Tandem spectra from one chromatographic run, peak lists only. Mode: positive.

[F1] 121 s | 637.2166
637.2167	100
59.0606	21
184.0693	20
443.2360	10

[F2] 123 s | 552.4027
496.3406	100
552.3983	80
184.0737	24
455.1345	16
535.2982	10
535.3917	9
511.2027	9
478.3256	8
535.3125	7
358.3248	7

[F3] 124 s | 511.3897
184.0733	100
493.3458	49
185.0767	28
104.1081	23
455.1323	14
105.1108	6
328.2923	6
124.9997	6
86.0975	4
434.2781	2

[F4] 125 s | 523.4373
184.0726	100
59.0629	57
505.3485	50
488.1245	35
185.0765	29
505.4194	23
104.1078	21
450.1487	20
467.1798	19
342.0149	18

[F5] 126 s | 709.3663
709.3737	100
674.3782	12
692.3895	9
59.0625	9
515.3724	6
649.3284	5
649.1882	5
647.1276	5
533.1258	4
589.2532	4

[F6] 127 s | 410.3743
410.3740	100
59.0638	54
149.0229	12
393.2223	5
375.2834	4
352.3225	3
374.3081	2
115.0772	2
180.1085	1
113.1318	1

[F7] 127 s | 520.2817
503.2533	100
447.1921	42
313.1210	26
520.2846	14
433.1561	7
369.1801	6
283.1091	4
227.0466	4
171.1191	3
321.0309	3

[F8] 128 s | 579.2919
519.1600	100
544.3035	91
519.0432	89
59.0628	71
250.8861	46
433.1507	41
335.1852	36
561.3741	23
523.3525	22
519.0769	22

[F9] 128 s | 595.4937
577.4859	100
595.4876	97
559.4682	79
560.4692	37
498.0895	31
560.4962	24
559.4982	21
577.4667	20
435.3485	18
535.2898	18

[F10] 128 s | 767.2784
767.2841	100
237.0818	51
279.0898	11
195.0370	9
415.1049	6
399.0735	3
705.3269	3
647.2023	2
116.9722	2
399.0901	2

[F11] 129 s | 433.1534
433.1534	100
377.0916	37
321.0290	17
335.1772	12
223.0520	9
279.1162	9
271.2067	6
244.9988	6
147.1177	5
215.1436	5

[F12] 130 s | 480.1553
281.0515	100
223.0642	81
297.0824	46
371.1001	39
355.0687	37
463.1280	33
207.0320	32
299.0614	15
225.0427	14
445.1204	12

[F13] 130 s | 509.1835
509.1839	100
453.1207	26
492.2247	24
379.0981	19
380.0993	16
436.1638	13
223.0521	11
491.2197	8
104.1091	8
323.0344	8

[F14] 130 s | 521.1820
521.1835	100
59.0630	70
504.2600	13
259.0216	8
213.0492	6
313.1205	6
504.2778	6
503.2515	6
503.3972	6
259.0090	5

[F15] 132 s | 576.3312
576.3293	100
531.2730	56
119.0863	27
397.1954	12
263.1284	10
133.0658	4
411.1759	4
433.1590	2
307.1234	2
277.1082	2

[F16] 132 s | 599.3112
599.3110	100
531.2728	87
119.0860	27
69.0472	14
397.2030	12
133.0661	9
219.1710	8
582.2426	6
263.1320	6
307.1213	5

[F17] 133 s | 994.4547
489.2148	100
506.2377	36
433.1520	35
994.4462	35
377.0904	24
865.2969	9
921.3561	7
977.4182	6
321.0298	2
977.3756	2

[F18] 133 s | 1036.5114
531.2728	100
548.2980	42
1036.5055	29
397.1999	7
119.0862	4
547.2680	4
411.1795	4
307.1170	2
263.1281	2

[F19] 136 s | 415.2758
295.1952	100
313.2052	35
355.2191	17
373.2257	5
331.2134	2

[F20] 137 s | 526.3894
184.0737	100
509.1833	80
185.0762	40
186.0784	29
327.2000	13
508.3633	12
453.1225	7
125.0021	6
133.0874	4
508.3820	4

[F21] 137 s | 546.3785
487.2782	100
341.3047	32
146.9821	19
104.1077	3

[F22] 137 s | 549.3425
532.2755	100
119.0863	29
120.0893	11
398.2032	9
355.2815	9
263.1284	7
489.2206	6
264.1312	6
133.0654	6
412.1837	5

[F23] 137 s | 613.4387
613.4392	100
578.4846	81
596.4942	48
560.4762	39
553.2582	26
553.4404	11
392.3629	11
436.3513	11
279.2342	9
406.3749	6

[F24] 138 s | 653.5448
653.5446	100
59.0634	14
552.4301	14
533.1967	8
123.0938	7
295.1938	7
296.1954	6
616.1786	5
612.4705	5
573.4263	5

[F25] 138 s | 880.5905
531.2717	100
548.3001	46
820.5569	40
880.5836	22
350.3248	11
397.1998	10
333.2994	7
624.3398	7
119.0861	7
411.1824	6

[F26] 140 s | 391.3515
391.3536	100
59.0630	83
149.0230	16
195.0366	6
116.9674	5
197.0443	3
279.2352	3
374.3080	2
356.0670	2
331.0449	2

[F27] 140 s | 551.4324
534.2900	100
295.1980	50
119.0862	32
184.0740	30
313.2035	24
506.3622	23
357.2877	11
238.1649	10
185.0795	10
510.1882	10

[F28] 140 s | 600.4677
600.4750	100
583.2448	39
525.3718	21
415.2643	19
311.2948	13
547.4658	13
177.1118	11
540.3218	11
104.1046	10
590.3831	9

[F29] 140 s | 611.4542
576.4649	100
551.4335	94
295.1955	77
524.3705	48
594.4818	47
611.4596	36
558.4575	34
313.2046	29
569.4349	25
279.2307	25

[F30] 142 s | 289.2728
289.2713	100
89.0641	26
272.2144	26
107.0715	8
88.9610	4

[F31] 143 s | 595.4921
577.4777	100
595.4900	78
559.4713	59
560.4686	58
435.3463	26
578.4821	25
279.2324	22
405.3773	19
391.3640	14
277.2168	10

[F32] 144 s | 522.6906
184.0716	100
504.3367	33
104.1081	28
504.4229	14
341.2966	9
125.0018	8
277.1765	8
506.3455	7
86.0968	4
469.3893	3

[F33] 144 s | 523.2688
523.2717	100
59.0630	23
184.0706	10
331.1500	5
506.3767	5
235.1470	4
506.3609	3
237.1686	2
408.2466	2
403.2094	2

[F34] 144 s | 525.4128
184.0733	100
507.3631	90
185.0764	49
104.1081	32
342.3083	12
105.1110	12
125.0000	11
523.6906	9
86.0979	7
448.2893	6

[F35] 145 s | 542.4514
542.4517	100
329.2069	18
328.2050	15
327.2014	9
133.0862	7
525.4337	6
89.0601	4
134.0891	3
177.1113	3
507.4444	2

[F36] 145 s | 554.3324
537.1914	100
554.3273	79
546.3464	53
377.0894	51
433.1542	44
487.2713	33
377.1066	25
496.3410	25
481.1236	23
104.1076	19

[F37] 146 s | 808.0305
546.3516	100
487.2768	21
808.0321	20
614.1837	4
104.1084	3

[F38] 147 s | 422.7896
422.7926	100
321.2108	82
323.2266	48
184.0745	32
339.2211	30
240.0981	29
405.2964	15
405.3626	14
104.1098	13
341.2414	13

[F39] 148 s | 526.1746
184.0737	100
507.3626	36
185.0769	32
104.1081	23
508.3657	15
125.0006	10
186.0790	8
86.0983	6
105.1125	6
342.3083	5

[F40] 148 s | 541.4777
327.2023	100
328.2058	94
133.0869	35
524.4243	35
89.0616	20
177.1133	16
134.0905	10
178.1167	7
221.1393	4
283.1747	4

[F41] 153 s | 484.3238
343.3114	100
411.2684	81
355.1981	35
342.3107	28
231.0780	21
466.3199	21
332.1488	20
341.3098	18
175.0202	15
312.3159	14

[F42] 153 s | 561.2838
561.2855	100
59.0633	13
327.2268	1
543.4689	1
240.2316	1
501.1601	1
184.0725	1

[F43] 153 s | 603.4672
603.4630	100
321.2108	89
339.2221	30
483.2116	10
323.2851	5
543.2335	4
542.2260	4
59.0691	2
543.2133	2

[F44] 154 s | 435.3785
239.1488	100
314.9777	47
133.0895	41
418.1696	38
399.3190	31
336.1900	29
379.0978	27
195.0363	26
315.0027	24
375.0045	22

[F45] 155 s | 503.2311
377.0900	100
503.2302	73
321.0287	46
433.1555	17
147.0204	12
321.2066	9
195.0374	6
282.0476	4
117.0153	3
447.1708	3

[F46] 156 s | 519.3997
519.3998	100
239.1628	20
484.3644	7
303.2283	5
325.2858	4
483.3780	4
369.2827	3
502.3981	3
501.4215	2
459.2331	2

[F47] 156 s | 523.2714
523.2697	100
403.2086	61
59.0627	20
463.2155	16
506.2467	8
342.0206	6
505.4232	6
488.1534	3
463.2480	3
488.1288	3

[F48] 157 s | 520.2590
377.0903	100
503.2295	86
433.1530	47
321.0290	39
520.2537	13
147.0206	11
447.1673	8
241.0585	6
175.0134	4
184.0753	2

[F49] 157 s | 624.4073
624.4114	100
59.0636	25
589.4781	23
520.1959	12
564.2162	12
184.0717	11
564.3686	9
293.1475	9
606.3994	7
589.1436	7

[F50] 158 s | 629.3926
195.0371	100
629.3871	38
569.3063	11
116.9676	5
614.2649	3
507.1729	3
495.1687	2
217.0178	2

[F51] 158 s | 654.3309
637.3025	100
581.2410	41
525.1788	17
654.3290	12
393.0871	8
638.9569	6
337.0248	6
469.1177	6
635.2610	3
639.1541	3

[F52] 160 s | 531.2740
531.2717	100
119.0866	71
133.0648	14
397.1996	12
263.1265	11
411.1781	9
307.1169	6
235.1485	4
243.1030	2
135.0810	2

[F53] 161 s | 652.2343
635.2802	100
579.2401	13
644.3076	10
632.4149	4
530.1725	3
617.2054	3

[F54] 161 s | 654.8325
637.3008	100
581.2391	87
525.1782	31
638.3101	19
393.0864	12
337.0237	11
469.1163	8
582.2460	7
635.2593	2

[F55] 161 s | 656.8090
639.3093	100
583.2460	43
637.3015	18
582.2437	11
527.1825	9
581.2394	8
526.1830	5
656.8090	4
638.3062	3
525.1780	3

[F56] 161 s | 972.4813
637.3004	100
654.3284	36
972.4761	20
581.2397	19
525.1774	3

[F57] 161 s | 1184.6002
531.2727	100
1184.5920	34
548.2985	11
637.3027	7
397.2005	5
119.0861	3
411.1795	3

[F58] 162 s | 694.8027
579.5337	100
637.3023	40
694.8046	30
581.2410	21
686.2908	17
656.2789	12
634.4445	9
525.1747	6
677.3978	5
59.0636	5

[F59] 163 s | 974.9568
637.3041	100
659.2856	69
974.9575	61
654.3305	18
638.3079	18
581.2416	16
639.3088	16
640.3125	8
655.3320	4
966.4481	4

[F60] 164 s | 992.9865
637.3034	100
695.3546	79
654.3296	21
581.2397	15
992.9923	8
659.2758	2

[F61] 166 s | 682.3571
682.3608	100
637.3029	18
581.2383	10
652.2988	3
622.1928	3
525.1768	2
531.2715	2
660.2720	1
622.3313	1
218.0212	1

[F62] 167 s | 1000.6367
364.3407	100
347.3156	46
1000.6381	37
151.0967	37
637.3024	5

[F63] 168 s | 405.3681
405.3633	100
59.0629	69
195.0352	10
241.0269	5
222.8870	4
363.0875	2
116.9748	2
240.9152	2
282.9624	2

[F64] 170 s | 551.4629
534.2830	100
119.0870	14
120.0892	13
533.4512	10
400.2120	7
551.4630	4
265.1379	4
121.0916	4
399.2030	4
309.1212	4

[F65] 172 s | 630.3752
630.3774	100
531.2744	58
100.1136	15
119.0867	13
397.1994	6
263.1293	5
411.1792	5
307.1214	3
133.0667	2
628.3747	2

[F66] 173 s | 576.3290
531.2731	100
576.3341	52
464.9950	38
119.0872	29
481.0236	18
397.1981	17
402.9777	14
386.9504	12
263.1310	11
541.0604	10

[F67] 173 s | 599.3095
599.3125	100
531.2708	68
69.0472	26
119.0847	22
457.1322	13
397.1926	10
411.1986	7
59.0627	6
133.0645	6
263.1350	5

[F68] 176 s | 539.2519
539.2545	100
159.0805	31
483.1910	13
175.0146	9
231.0791	8
107.0491	5
131.0856	4
253.1233	4
184.0749	3
144.0568	2

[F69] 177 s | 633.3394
633.3409	100
616.1768	26
59.0628	10
498.1455	4
571.1851	3
615.1689	2
631.3164	2
195.0335	1
557.1626	1
555.1535	1

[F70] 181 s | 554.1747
355.0698	100
371.1008	97
223.0636	46
281.0514	33
266.9992	25
554.1741	20
207.0321	12
537.1486	11
297.0817	11
519.1371	7

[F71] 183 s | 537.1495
355.0703	100
371.1016	85
281.0523	32
266.9991	30
223.0635	27
207.0329	7
297.0762	7
285.0137	6
481.1514	6
268.9764	6

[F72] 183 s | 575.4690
433.1527	100
575.4661	78
557.4508	29
377.0946	21
540.0669	19
335.1764	14
539.4443	11
463.9986	9
321.0289	8
480.0352	7

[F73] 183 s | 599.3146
59.0633	100
531.2690	82
599.3133	64
69.0467	20
119.0868	19
263.1281	16
564.1467	10
324.0830	10
397.1913	8
60.0673	7

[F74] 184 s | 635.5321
553.2571	100
635.5286	64
575.0934	63
355.2146	27
427.0624	13
59.0635	9
373.2249	7
618.1798	7
559.0743	6
195.0404	5

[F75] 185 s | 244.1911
244.1946	100
124.0240	78
79.0552	50
226.1873	43
91.0585	35
163.1468	33
173.1273	29
101.0053	26
142.9794	26
121.0999	24

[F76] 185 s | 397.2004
256.9657	100
263.1287	93
119.0858	92
133.0675	39
216.9529	30
207.1024	27
380.2090	22
332.9961	20
274.9766	19
256.9914	18

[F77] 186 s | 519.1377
281.0490	100
519.1381	88
265.0167	41
415.0328	30
299.0610	27
147.0635	19
503.0949	16
359.0405	15
341.0218	15
256.9631	13

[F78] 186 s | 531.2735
531.2735	100
119.0863	71
133.0650	14
397.2003	13
263.1267	13
411.1814	9
307.1181	5
235.1480	3
243.1012	3
135.0807	2

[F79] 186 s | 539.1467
373.0989	100
357.0678	88
355.0719	49
358.9522	36
223.0616	30
283.0540	29
268.9810	18
225.0697	16
281.0489	16
371.1045	16

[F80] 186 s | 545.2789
435.1665	100
229.0032	37
545.2771	32
183.0435	15
379.0958	7
379.1144	6
165.0326	4
144.9470	3

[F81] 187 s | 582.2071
582.2084	100
177.1283	15
371.1094	14
299.0614	10
297.0817	10
281.0519	10
355.0723	9
159.1109	8
195.0342	7
389.1064	5

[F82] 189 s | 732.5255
732.5241	100
177.0907	16
195.0368	11
614.1830	6
547.3157	5
672.2230	3
672.4258	2
196.0371	2
614.2150	1
133.0678	1

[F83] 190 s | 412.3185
275.2582	100
218.0199	45
217.0168	39
412.3233	31
352.3065	14
107.0705	12
232.9852	11
293.0090	10
395.2985	10
352.0328	8

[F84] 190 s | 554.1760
371.1007	100
355.0681	75
223.0635	30
281.0502	21
554.1718	16
266.9991	16
537.1486	10
207.0318	9
297.0801	7
519.1409	6

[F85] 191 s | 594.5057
559.4694	100
577.4809	49
541.4556	13
523.4496	8
405.3726	7
391.3562	5
279.2344	4
463.3759	4
477.3913	3
435.3466	3

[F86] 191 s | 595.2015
401.1926	100
559.4714	62
560.4645	42
59.0636	37
578.4858	29
405.3654	11
279.2326	10
541.4575	10
577.4821	10
577.5036	8

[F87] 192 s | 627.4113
219.1734	100
434.3669	68
610.4087	56
433.3700	33
567.2013	16
567.3994	16
567.2356	16
217.0190	13
610.1657	11
167.0695	11

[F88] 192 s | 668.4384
608.4979	100
324.2295	64
323.2253	61
668.4391	51
341.2377	47
310.2160	38
309.2125	33
342.2444	24
607.5010	18
327.2278	12

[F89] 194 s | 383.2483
323.2261	100
341.2370	32
359.2460	3
322.1942	2

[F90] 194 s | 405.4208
405.4188	100
323.2271	6
237.2321	5
347.1944	4
345.2192	2
81.0703	1
237.2519	1
209.1547	1
165.1329	1

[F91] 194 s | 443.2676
323.2245	100
341.2353	33
443.2708	29
309.2113	28
383.2459	28
327.2161	11
401.2555	6
383.2947	2
359.2468	2

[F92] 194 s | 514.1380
403.0371	100
479.1054	70
497.1114	42
419.0609	42
135.0627	39
341.0188	30
359.0336	23
197.0782	19
329.0131	17
343.0011	12

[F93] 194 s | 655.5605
638.3084	100
582.2460	31
655.5566	17
526.1873	7
581.2388	4
59.0628	3
525.1782	3
595.4068	2
337.0245	2

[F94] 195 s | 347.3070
329.2888	100
59.0622	23
287.2206	21
95.0850	18
71.0853	4
57.0727	3

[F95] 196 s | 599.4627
599.4613	100
220.1774	43
219.1741	39
221.1805	15
582.3818	5
546.4988	3
203.1441	1
319.2082	1
528.4789	1
564.5025	1

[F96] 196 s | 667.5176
667.5150	100
323.2267	39
607.4941	32
341.2369	17
309.2076	15
327.2207	6
383.2448	5
625.5042	4
626.0977	2
619.4883	1

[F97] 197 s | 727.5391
667.5162	100
443.2648	24
607.4927	23
323.2252	15
309.2089	12
383.2489	8
727.5370	8
341.2363	7
327.2196	5
685.5317	4

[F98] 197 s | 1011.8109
667.5153	100
1011.8066	73
727.5391	12
951.7853	10
685.5257	4
309.2069	3
653.5043	3
635.4884	2
383.2444	2
401.2570	2

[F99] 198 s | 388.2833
388.2810	100
259.1345	78
121.0634	33
371.3151	32
129.0562	28
165.0904	23
315.1950	17
328.0863	16
147.0798	15
328.2291	11

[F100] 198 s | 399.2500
399.2470	100
338.9715	37
199.0767	36
341.1947	30
299.1624	24
59.0650	19
217.0245	15
256.9613	13
359.1949	11
174.9558	11

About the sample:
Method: positive ion mode
Run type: pooled QC
Study: Metabolomics Workbench ST000667 - GNPS - Diabetic Microvascular Plasma/Tissue Comparison
